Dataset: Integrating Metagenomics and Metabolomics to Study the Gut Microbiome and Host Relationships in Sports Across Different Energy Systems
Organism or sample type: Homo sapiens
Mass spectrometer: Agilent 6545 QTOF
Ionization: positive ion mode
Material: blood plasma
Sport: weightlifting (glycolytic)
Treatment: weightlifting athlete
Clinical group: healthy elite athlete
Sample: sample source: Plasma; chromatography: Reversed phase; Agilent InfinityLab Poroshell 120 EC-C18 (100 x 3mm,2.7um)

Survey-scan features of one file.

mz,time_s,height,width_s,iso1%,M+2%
491.371,948,3.0e4,4,28,-
415.357,948,1.9e4,4,25,-
451.379,948,1.4e4,5,34,-
367.358,948,1.2e4,4,-,-
291.232,948,1.0e4,4,-,-
379.285,949,9.3e3,5,-,-
338.379,951,3.6e4,5,-,-
503.410,952,2.0e4,7,34,-
787.661,952,1.2e4,21,-,-
521.421,953,8.8e4,8,35,8
772.618,953,9.2e3,89,-,-
828.553,954,6.7e4,7,53,-
834.602,954,5.6e4,109,-,-
561.414,954,2.7e4,9,36,-
766.536,954,9.8e3,14,-,-
820.617,954,9.1e3,10,-,-
810.603,955,2.8e5,119,-,-
801.554,955,5.5e4,8,58,20
219.175,955,2.2e4,8,17,-
338.343,956,5.4e5,9,22,3
406.330,956,5.3e4,8,23,-
321.316,956,1.4e4,9,28,-
384.348,956,1.3e4,9,29,-
339.382,956,1.1e4,11,-,-
563.429,959,6.3e4,4,34,-
281.248,959,4.8e4,5,17,-
745.559,959,1.8e4,64,-,-
207.174,959,1.2e4,4,-,-
317.269,959,1.1e4,4,-,-
540.500,959,1.1e4,5,37,-
299.258,959,1.0e4,4,-,-
557.457,959,9.6e3,4,43,-
474.314,959,9.2e3,4,-,-
758.670,960,1.6e5,12,-,-
469.390,964,3.0e4,5,30,-
744.556,965,3.7e4,65,-,-
813.683,965,1.6e4,198,-,-
577.483,965,1.5e4,6,41,-
491.372,965,9.2e3,8,33,-
746.604,966,1.1e4,169,-,-
523.436,966,1.0e4,5,-,-
780.554,967,5.5e5,6,45,-
811.606,967,1.4e5,118,57,22
832.586,967,6.2e4,34,51,-
796.527,967,5.7e4,38,50,-
784.645,967,4.3e4,53,61,-
796.586,967,3.1e4,70,45,-
792.591,967,2.9e4,146,52,-
811.666,967,2.5e4,121,64,-
796.617,967,2.3e4,143,-,-
766.536,967,1.1e4,22,58,-
822.542,967,9.3e3,29,52,-
758.576,968,1.5e6,147,78,-
696.652,971,1.1e4,21,52,-
281.248,974,5.3e4,4,18,-
563.429,974,3.9e4,5,33,-
317.270,974,1.3e4,4,-,-
558.474,974,9.8e3,4,57,-
310.311,975,2.0e4,5,27,-
809.650,975,1.1e4,68,-,-
518.370,976,1.5e4,4,41,-
381.301,976,1.2e4,4,-,-
495.405,977,1.3e4,5,33,-
601.440,977,1.1e4,5,76,-
419.316,977,9.2e3,35,34,-
523.436,978,1.1e4,5,43,-
575.468,979,9.5e3,6,-,-
579.427,981,1.6e4,5,62,-
760.650,982,7.3e4,91,-,-
730.540,982,5.4e4,43,44,-
557.414,983,1.8e4,6,49,-
535.400,986,1.5e4,5,49,-
494.568,987,1.2e4,5,52,-
513.387,989,9.3e3,5,53,-
759.651,990,9.2e4,5,-,-
523.437,990,1.6e4,6,41,-
336.327,990,1.5e4,5,-,-
773.591,990,1.4e4,90,-,-
647.514,990,1.3e4,11,40,-
406.330,991,1.5e4,5,-,-
495.406,991,1.2e4,5,-,-
517.387,991,1.0e4,4,-,-
640.589,992,4.2e4,5,45,12
577.484,992,1.5e4,5,38,-
341.306,992,1.1e4,4,-,-
340.357,993,1.1e4,7,29,-
772.588,994,2.7e4,163,-,-
563.429,995,2.7e4,5,37,14
836.615,995,1.7e4,175,-,-
610.578,995,1.5e4,6,42,-
666.604,995,1.1e4,8,60,-
772.621,995,1.0e4,11,47,-
760.585,996,7.4e5,112,35,9
484.343,996,1.4e4,3,39,-
505.426,996,9.7e3,5,41,-
416.352,997,1.8e4,4,25,-
628.195,997,1.6e4,4,60,52
746.569,998,1.2e4,105,-,-
371.101,998,1.0e4,6,-,-
531.409,999,2.2e4,11,38,12
730.595,1000,4.4e4,39,-,-
366.374,1000,1.7e4,7,21,-
832.634,1000,1.1e4,6,48,-
521.421,1002,1.3e4,6,-,-
729.593,1004,8.6e4,38,-,-
523.436,1004,9.6e3,12,-,-
577.484,1006,2.9e4,5,41,-
595.494,1006,2.6e4,5,35,-
700.559,1008,1.3e4,5,-,-
568.429,1009,7.3e4,4,45,11
656.532,1011,1.4e4,5,42,-
664.459,1012,1.1e5,27,24,5
681.485,1012,1.5e4,28,27,-
764.541,1013,1.9e4,27,56,-
612.507,1013,1.8e4,5,34,-
814.626,1013,1.4e4,121,43,-
407.389,1014,1.6e4,4,-,-
281.248,1014,1.1e4,10,19,-
465.393,1014,9.8e3,4,-,-
680.482,1015,3.2e4,26,-,-
591.461,1015,1.5e4,11,39,-
708.513,1015,9.7e3,21,61,-
663.456,1016,2.5e5,26,-,-
784.646,1016,3.8e4,18,-,-
770.600,1016,2.8e4,95,36,-
568.479,1016,1.8e4,6,47,-
786.661,1017,4.0e4,13,-,-
298.348,1017,2.5e4,189,-,-
758.685,1017,2.1e4,8,-,-
366.374,1017,1.4e4,8,28,-
685.437,1017,1.0e4,22,52,-
524.453,1018,1.8e4,6,38,-
726.572,1018,1.0e4,6,-,-
480.427,1019,1.5e4,5,34,-
881.481,1019,1.4e4,64,-,-
547.435,1019,1.0e4,5,-,-
615.460,1020,1.5e4,6,35,-
593.477,1020,1.5e4,13,45,-
575.468,1020,1.4e4,7,-,-
419.374,1020,1.2e4,5,28,-
375.348,1020,9.3e3,6,-,-
682.547,1021,1.0e4,5,43,-
610.185,1022,4.8e4,20,56,41
522.599,1022,2.1e4,7,35,-
673.530,1022,1.5e4,26,63,-
882.489,1022,9.7e3,50,-,-
520.438,1023,7.1e4,14,37,8
638.522,1023,1.4e4,5,37,-
595.495,1024,6.9e4,7,39,11
577.484,1024,6.6e4,8,41,-
566.414,1024,5.3e4,5,44,-
559.473,1024,1.5e4,28,39,-
634.454,1024,1.1e4,68,-,-
565.404,1024,9.6e3,5,-,-
435.348,1025,9.7e3,8,26,-
594.494,1026,1.4e4,5,-,-
1070.717,1026,1.1e4,4,60,-
585.271,1027,6.0e5,6,31,6
584.264,1027,5.7e5,7,-,-
299.140,1027,5.2e5,6,20,2
283.108,1027,1.1e5,5,23,-
581.240,1027,1.0e5,6,41,-
583.255,1027,5.6e4,5,-,-
1042.687,1027,4.6e4,5,65,-
286.132,1027,3.1e4,7,26,-
607.253,1027,2.7e4,6,37,9
603.222,1027,2.2e4,6,38,-
241.098,1027,2.0e4,5,-,-
295.108,1027,1.5e4,6,-,-
867.371,1027,1.4e4,4,49,-
255.113,1027,1.2e4,4,-,-
631.164,1027,1.1e4,5,48,-
1068.702,1027,9.9e3,4,72,-
242.104,1027,9.1e3,5,-,-
605.236,1027,9.1e3,6,54,-
550.468,1028,1.3e4,6,53,-
279.232,1029,1.8e4,22,-,-
506.439,1029,1.2e4,5,46,-
668.620,1030,6.3e4,8,47,11
523.437,1030,1.5e4,7,-,-
505.426,1030,1.4e4,6,-,-
332.332,1030,1.2e4,176,-,-
780.554,1031,2.4e5,11,46,-
575.468,1031,2.2e4,5,39,-
833.589,1031,1.6e4,20,-,-
778.538,1031,1.4e4,24,51,-
828.553,1031,1.2e4,7,51,-
557.457,1031,9.7e3,5,55,-
597.450,1031,9.2e3,6,52,-
830.568,1031,9.1e3,49,-,-
768.592,1032,1.4e5,78,47,-
756.556,1032,9.4e4,45,46,-
760.648,1032,6.1e4,47,-,-
519.403,1032,5.6e4,9,34,-
689.561,1033,3.5e4,36,43,-
694.635,1034,1.1e4,11,55,-
772.620,1034,1.0e4,31,-,-
617.476,1035,9.7e4,12,41,-
638.609,1035,2.2e4,7,45,13
593.477,1035,1.1e4,15,-,-
435.348,1035,9.9e3,6,26,-
880.478,1038,2.2e4,33,59,-
776.233,1040,1.4e4,5,74,55
149.023,1041,2.8e5,5,9,-
413.267,1041,2.2e4,5,-,-
121.028,1041,2.1e4,5,-,-
391.285,1041,2.1e4,5,-,-
167.034,1041,1.4e4,5,-,-
121.051,1042,2.2e4,189,-,-
568.429,1042,1.5e4,5,53,-
766.576,1044,7.6e4,77,48,-
619.491,1044,2.8e4,6,36,11
473.319,1044,1.1e4,4,-,-
882.491,1044,1.1e4,37,54,-
547.521,1046,1.4e4,10,40,-
818.606,1047,1.3e4,91,-,-
786.662,1047,4.6e4,22,-,-
339.383,1050,3.3e4,8,-,-
338.345,1051,1.4e6,5,38,5
675.678,1051,1.7e5,4,48,12
321.316,1051,6.3e4,5,27,-
304.301,1051,1.9e4,187,-,-
303.305,1051,1.4e4,5,-,-
184.170,1051,1.4e4,4,-,-
226.217,1051,1.3e4,5,-,-
254.249,1051,1.2e4,5,-,-
198.186,1051,1.2e4,5,-,-
142.123,1051,1.1e4,5,-,-
212.201,1051,1.1e4,5,-,-
114.091,1051,1.1e4,5,-,-
240.233,1051,1.1e4,5,-,-
170.154,1051,1.1e4,5,-,-
128.107,1051,1.0e4,5,-,-
156.139,1051,1.0e4,5,-,-
282.280,1051,1.0e4,5,-,-
268.264,1051,9.8e3,5,-,-
270.316,1054,1.3e4,162,-,-
786.602,1057,4.5e5,99,42,15
459.303,1057,5.1e4,5,32,6
403.240,1057,1.1e4,5,-,-
476.329,1057,1.0e4,5,35,-
784.648,1058,6.2e4,50,51,-
742.576,1058,2.6e4,56,-,-
758.647,1059,9.2e4,20,-,-
760.221,1059,1.3e4,36,-,-
904.478,1059,1.3e4,32,66,-
784.586,1060,5.9e5,54,37,-
786.662,1060,5.2e4,28,-,-
579.499,1060,1.0e4,7,41,-
758.222,1062,2.1e4,35,77,-
702.214,1062,1.4e4,5,63,52
820.527,1063,2.5e4,22,53,-
804.553,1064,1.4e5,23,48,-
796.527,1064,2.0e4,23,51,-
536.166,1065,2.7e5,12,49,34
503.108,1065,4.5e4,12,49,34
790.575,1065,2.1e4,28,52,-
798.538,1065,9.6e3,30,-,-
816.589,1065,9.5e3,25,56,-
519.139,1066,4.9e4,12,52,36
281.051,1066,3.9e4,12,27,15
415.037,1066,1.8e4,13,45,30
149.045,1066,1.1e4,15,-,-
745.593,1067,1.0e4,59,-,-
782.574,1068,1.3e6,42,61,-
783.640,1069,7.6e4,40,-,-
619.492,1069,4.0e4,8,41,11
794.608,1070,1.2e5,30,47,26
253.253,1070,1.0e4,8,-,-
281.248,1071,2.4e4,8,23,-
743.580,1071,1.4e4,55,-,-
369.352,1072,1.3e4,33,29,-
772.621,1072,1.1e4,22,-,-
706.540,1074,1.0e4,36,-,-
57.935,1075,1.1e4,22,-,-
884.497,1076,1.2e4,19,66,67
98.962,1078,5.3e4,23,-,-
100.957,1080,2.1e4,22,8,-
77.941,1081,1.2e4,29,-,-
478.330,1081,1.1e4,24,-,-
75.946,1082,2.6e4,26,-,-
85.941,1082,1.2e4,22,-,-
619.493,1093,1.3e4,9,50,12
281.248,1093,9.1e3,10,23,-
453.784,1136,1.6e4,38,-,-
71.929,1146,3.4e4,77,-,-
81.938,1165,3.4e4,53,-,-
113.964,1166,1.8e4,64,-,-
55.935,1167,1.7e4,71,-,-
99.948,1168,1.1e5,53,4,-
90.948,1168,6.5e4,66,4,1
70.942,1168,1.7e4,55,-,-
89.940,1168,1.3e4,79,-,-
72.937,1169,2.4e5,62,-,-
88.932,1169,4.0e4,59,-,-
246.862,1169,1.3e4,23,9,-
106.942,1170,1.2e4,51,-,-
190.872,1170,1.2e4,32,-,-
73.945,1172,3.5e4,75,-,-
105.935,1172,2.5e4,74,-,-
